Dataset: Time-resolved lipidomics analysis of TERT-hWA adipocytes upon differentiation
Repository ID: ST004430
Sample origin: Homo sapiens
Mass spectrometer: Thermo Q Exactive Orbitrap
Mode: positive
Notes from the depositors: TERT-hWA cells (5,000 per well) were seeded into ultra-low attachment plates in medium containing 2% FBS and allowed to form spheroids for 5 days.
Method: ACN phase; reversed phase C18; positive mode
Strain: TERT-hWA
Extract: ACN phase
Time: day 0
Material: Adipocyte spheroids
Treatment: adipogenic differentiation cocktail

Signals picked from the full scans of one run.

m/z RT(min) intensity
964.7866 6.39 3.0e4
368.8719 6.39 2.8e4
640.5365 6.43 8.5e4
504.8591 6.47 1.3e5
307.8571 6.47 2.7e4
344.2437 6.47 2.4e4
572.8470 6.52 9.4e4
537.3948 6.52 8.7e4
604.7906 6.52 3.9e4
400.9036 6.52 3.2e4
252.1813 6.52 3.2e4
324.3265 6.52 3.0e4
458.2755 6.56 9.5e4
596.5106 6.56 8.3e4
318.2279 6.56 6.3e4
425.3057 6.61 1.2e5
470.3639 6.65 1.4e5
450.3376 6.65 9.4e4
282.8350 6.65 3.7e4
820.7792 6.65 2.7e4
552.4842 6.70 7.0e4
294.2642 6.70 3.5e4
340.2120 6.74 3.2e4
319.2846 6.74 2.7e4
399.2511 6.79 3.4e4
421.8890 6.79 3.1e4
486.7977 6.79 3.1e4
471.2879 6.83 1.4e5
546.8319 6.83 1.2e5
470.8124 6.83 4.3e4
284.2073 6.83 2.8e4
369.1892 6.83 2.7e4
508.4580 6.87 8.1e4
373.0698 6.87 4.4e4
330.1703 6.87 2.8e4
284.2223 6.87 2.7e4
390.3589 6.87 2.4e4
280.2122 6.92 3.2e4
618.4525 6.97 8.4e4
541.4510 6.97 3.2e4
330.2281 7.01 3.5e4
265.1802 7.01 3.1e4
374.2540 7.01 2.8e4
493.3508 7.05 1.3e5
464.4315 7.05 8.0e4
509.3257 7.05 4.8e4
496.8270 7.05 3.7e4
316.1756 7.05 3.1e4
400.2334 7.05 2.9e4
379.2532 7.05 2.5e4
426.8420 7.10 1.2e5
326.3421 7.10 1.1e5
393.2878 7.10 4.3e4
390.2492 7.10 4.2e4
445.3313 7.10 3.4e4
429.4056 7.10 2.9e4
350.2176 7.14 5.4e4
308.2072 7.14 3.6e4
332.2435 7.14 3.3e4
259.2055 7.14 3.2e4
327.3818 7.14 3.0e4
344.2073 7.14 2.7e4
580.2288 7.19 1.6e5
448.4003 7.19 6.2e4
371.1015 7.19 5.3e4
269.0746 7.19 5.1e4
759.5025 7.19 4.3e4
647.4233 7.23 1.3e5
710.4910 7.23 1.1e5
292.2122 7.23 3.7e4
1159.6864 7.28 1.6e5
1138.7570 7.28 9.3e4
420.4054 7.28 8.3e4
352.2484 7.28 3.5e4
1143.7125 7.32 6.4e4
776.8075 7.32 4.3e4
358.3319 7.32 3.1e4
439.8721 7.32 2.7e4
635.8796 7.36 3.1e4
495.4149 7.36 2.8e4
766.7791 7.41 4.4e4
340.9306 7.41 3.9e4
469.2950 7.41 3.4e4
319.2242 7.41 3.0e4
492.4431 7.41 2.5e4
534.3953 7.45 1.0e5
252.1812 7.45 3.8e4
859.6067 7.50 1.0e5
520.4371 7.50 1.0e5
510.3563 7.50 8.4e4
534.4527 7.50 7.9e4
505.8633 7.50 7.3e4
472.4378 7.50 6.1e4
549.4716 7.50 5.2e4
421.8893 7.50 3.2e4
309.1313 7.50 2.8e4
640.8342 7.54 6.8e4
376.3789 7.54 5.9e4
427.8470 7.54 3.5e4
326.2540 7.54 3.1e4
320.2437 7.54 3.1e4
325.1997 7.54 3.1e4
309.2837 7.54 3.1e4
262.2532 7.54 3.0e4
674.7742 7.54 3.0e4
774.5647 7.54 3.0e4
283.9732 7.54 3.0e4
688.7635 7.54 2.9e4
571.3789 7.59 7.4e4
573.8506 7.59 6.3e4
567.8923 7.59 4.1e4
541.4513 7.59 3.1e4
453.8610 7.59 2.7e4
641.8381 7.63 5.6e4
427.3799 7.63 3.5e4
327.1783 7.63 3.3e4
292.2122 7.67 3.0e4
752.5230 7.67 2.8e4
762.8207 7.72 4.0e4
752.7913 7.72 3.9e4
844.7938 7.72 3.4e4
672.7780 7.72 2.9e4
787.8413 7.72 2.9e4
548.4683 7.76 1.2e5
587.3736 7.76 9.0e4
548.8289 7.76 7.5e4
583.8799 7.76 6.9e4
307.1901 7.76 5.4e4
694.8329 7.76 5.1e4
521.4405 7.76 3.5e4
495.8342 7.76 3.2e4
344.2070 7.76 2.9e4
480.1584 7.76 2.6e4
375.0667 7.81 3.6e4
820.7793 7.81 3.2e4
374.2540 7.81 2.8e4
886.7694 7.85 3.5e4
777.8130 7.85 3.4e4
294.2644 7.85 3.2e4
585.4772 7.85 2.4e4
499.3192 7.90 1.5e5
778.5389 7.90 9.7e4
463.3193 7.90 8.7e4
325.1995 7.90 2.8e4
309.1677 7.90 2.8e4
589.3898 7.94 1.5e5
392.2655 7.94 2.6e4
330.1914 7.94 2.6e4
448.4367 7.98 5.7e4
319.2846 7.98 3.2e4
282.8350 7.98 2.8e4
279.1800 7.98 2.6e4
537.1672 7.98 2.5e4
684.8039 8.03 5.4e4
316.1756 8.03 3.0e4
257.0999 8.03 2.6e4
804.5540 8.07 9.1e4
828.8103 8.07 8.1e4
630.8051 8.07 6.2e4
499.9052 8.07 5.7e4
273.1389 8.07 3.4e4
322.2955 8.07 3.2e4
476.9056 8.07 2.8e4
340.2121 8.07 2.6e4
379.2529 8.07 2.5e4
265.1430 8.12 3.1e4
674.7752 8.12 2.8e4
346.0321 8.12 2.6e4
400.2337 8.16 2.8e4
280.2123 8.16 2.8e4
294.1918 8.16 2.7e4
544.4581 8.21 1.6e5
537.3564 8.21 8.6e4
638.4425 8.21 5.4e4
709.8255 8.21 4.5e4
257.1365 8.21 3.2e4
614.8194 8.25 1.0e5
369.8881 8.25 7.3e4
896.7982 8.25 6.0e4
514.8761 8.25 4.0e4
326.2542 8.25 3.3e4
631.8094 8.25 2.9e4
686.1830 8.30 1.3e5
626.8452 8.30 8.1e4
750.7943 8.30 6.8e4
393.3394 8.30 5.9e4
497.3613 8.34 5.3e4
445.3357 8.34 5.1e4
483.2914 8.34 5.0e4
408.9188 8.34 3.7e4
404.2649 8.34 3.4e4
582.8634 8.34 3.3e4
283.1755 8.34 2.9e4
654.2479 8.39 1.6e5
475.3790 8.39 5.1e4
728.5234 8.39 4.6e4
368.8719 8.39 3.3e4
489.8766 8.39 3.2e4
252.1810 8.39 2.9e4
352.1031 8.43 3.8e4
468.8907 8.43 3.7e4
766.5397 8.43 3.1e4
371.1013 8.43 2.9e4
852.5597 8.48 1.1e5
830.5753 8.48 1.1e5
802.5975 8.48 3.4e4
381.1890 8.48 3.1e4
309.1312 8.48 3.1e4
954.7571 8.48 2.5e4
576.4667 8.52 1.3e5
678.5078 8.52 6.1e4
818.7820 8.52 4.9e4
326.2689 8.52 3.2e4
344.0350 8.52 2.8e4
830.8090 8.52 2.8e4
724.5077 8.56 1.1e5
754.5393 8.56 1.1e5
679.4498 8.56 5.3e4
696.4764 8.56 4.7e4
564.4299 8.56 3.5e4
569.3858 8.61 6.1e4
856.5859 8.61 4.8e4
719.8548 8.61 4.1e4
332.9159 8.65 4.3e4
367.1734 8.65 2.9e4
332.9996 8.65 2.6e4
392.2654 8.70 3.3e4
280.2123 8.70 3.1e4
265.1428 8.70 2.9e4
344.2071 8.70 2.8e4
922.5010 8.74 1.3e5
787.6200 8.74 9.7e4
874.5584 8.74 9.7e4
844.4841 8.74 6.3e4
763.5379 8.74 6.2e4
723.5420 8.74 4.3e4
404.4104 8.74 4.2e4
290.1601 8.74 3.6e4
283.1905 8.74 3.4e4
281.1363 8.74 2.7e4
990.4882 8.79 7.0e4
777.5397 8.79 5.2e4
778.5378 8.79 4.4e4
393.2882 8.79 3.5e4
414.3131 8.79 3.2e4
293.2885 8.79 2.9e4
322.2955 8.83 3.3e4
427.2461 8.83 3.0e4
325.1996 8.83 2.8e4
399.2505 8.88 3.2e4
288.2536 8.88 3.0e4
424.8980 8.88 2.8e4
481.4738 8.92 5.9e4
311.1843 8.92 2.6e4
301.9005 8.97 4.6e4
377.3269 8.97 3.2e4
326.2541 8.97 2.9e4
280.2485 8.97 2.7e4
828.5520 9.02 7.2e4
446.8882 9.02 6.0e4
317.1362 9.02 3.8e4
484.8009 9.02 3.4e4
482.2879 9.02 3.1e4
766.7793 9.02 3.0e4
338.3421 9.02 2.9e4
312.3264 9.02 2.7e4
793.5409 9.06 6.6e4
802.5370 9.06 6.3e4
677.5605 9.06 6.0e4
803.5428 9.06 5.4e4
480.1587 9.06 3.2e4
974.8146 9.06 3.0e4
297.1313 9.06 2.9e4
271.1900 9.06 2.9e4
340.2119 9.06 2.8e4
317.8859 9.06 2.6e4
880.5918 9.10 4.9e4
499.2895 9.10 4.6e4
309.1312 9.10 3.4e4
692.5233 9.15 8.6e4
416.8130 9.15 3.4e4
280.8381 9.15 3.2e4
265.1801 9.15 3.1e4
292.2122 9.15 3.1e4
271.1534 9.15 3.0e4
925.2719 9.20 1.6e5
764.5210 9.20 1.6e5
926.2703 9.20 1.6e5
337.2349 9.20 3.9e4
411.1727 9.20 3.6e4
400.2333 9.20 3.6e4
366.2642 9.20 2.7e4
768.5548 9.24 7.8e4
327.1418 9.24 5.0e4
319.2243 9.24 3.3e4
930.6086 9.28 7.0e4
693.5267 9.28 3.7e4
794.5709 9.33 1.1e5
715.5756 9.33 4.4e4
391.1076 9.33 4.0e4
504.4993 9.33 3.6e4
372.8823 9.33 3.3e4
414.3129 9.33 3.0e4
719.5712 9.37 8.5e4
268.1546 9.37 4.7e4
360.8509 9.37 3.8e4
328.2484 9.37 3.4e4
906.8269 9.42 5.2e4
322.2954 9.42 3.3e4
320.2435 9.42 3.2e4
257.1367 9.42 3.2e4
281.1363 9.42 3.1e4
760.2011 9.46 7.2e4
565.3878 9.46 5.9e4
666.6043 9.46 5.2e4
541.4511 9.46 4.0e4
295.1156 9.46 3.7e4
427.8471 9.46 3.4e4
460.3064 9.46 3.2e4
592.4582 9.51 1.5e5
780.5200 9.51 1.1e5
572.4891 9.51 1.1e5
735.4626 9.51 1.0e5
297.1852 9.51 9.5e4
738.5233 9.51 7.5e4
664.5286 9.51 4.8e4
740.5228 9.51 3.9e4
964.7861 9.51 3.7e4
557.4458 9.51 3.4e4
326.2688 9.51 2.9e4
762.5291 9.55 8.8e4
812.5461 9.55 7.8e4
640.5884 9.55 5.8e4
752.5575 9.55 3.9e4
766.7797 9.55 3.6e4
281.1651 9.55 3.5e4
421.8889 9.55 3.3e4
430.3897 9.55 2.7e4
820.7782 9.55 2.7e4
313.1622 9.59 6.0e4
293.1731 9.59 4.5e4
339.1418 9.59 4.4e4
536.8034 9.59 4.2e4
283.1524 9.59 4.1e4
385.1842 9.59 3.5e4
974.8146 9.59 3.3e4
297.1313 9.59 3.2e4
399.1783 9.64 4.8e4
310.9132 9.64 3.9e4
468.8907 9.64 3.4e4
777.8125 9.64 3.2e4
476.9056 9.64 2.9e4
604.7906 9.64 2.8e4
379.2523 9.68 3.3e4
352.1030 9.68 3.2e4
348.8254 9.68 2.9e4
770.5694 9.73 1.5e5
764.5232 9.73 1.5e5
906.6065 9.73 1.3e5
691.5755 9.73 5.3e4
788.5446 9.77 1.5e5
764.5592 9.77 1.0e5
341.1575 9.77 4.9e4
781.6451 9.77 3.6e4
252.1810 9.77 3.4e4
385.1539 9.82 4.0e4
858.5970 9.82 3.9e4
688.5212 9.82 2.9e4
759.6221 9.86 7.9e4
510.4884 9.86 7.7e4
792.5895 9.86 7.1e4
898.5544 9.86 6.5e4
818.5894 9.86 6.4e4
776.6059 9.86 5.9e4
861.5319 9.86 5.8e4
253.1424 9.86 3.8e4
325.1996 9.86 3.2e4
728.5211 9.91 1.4e5
896.6034 9.91 1.1e5
738.7158 9.91 1.0e5
964.5908 9.91 7.0e4
703.6388 9.91 5.3e4
293.1961 9.91 5.1e4
856.5824 9.91 5.1e4
770.5115 9.91 3.6e4
316.1755 9.91 3.5e4
259.1524 9.91 3.4e4
327.3818 9.91 3.4e4
260.1938 9.91 3.1e4
558.4867 9.95 1.2e5
536.5043 9.95 1.1e5
539.4079 9.95 4.7e4
360.2381 9.95 4.2e4
326.2536 9.95 4.0e4
381.3407 9.95 3.8e4
257.0998 9.95 3.5e4
872.5372 10.00 5.1e4
330.1702 10.00 4.1e4
732.6218 10.00 3.5e4
814.5603 10.04 1.5e5
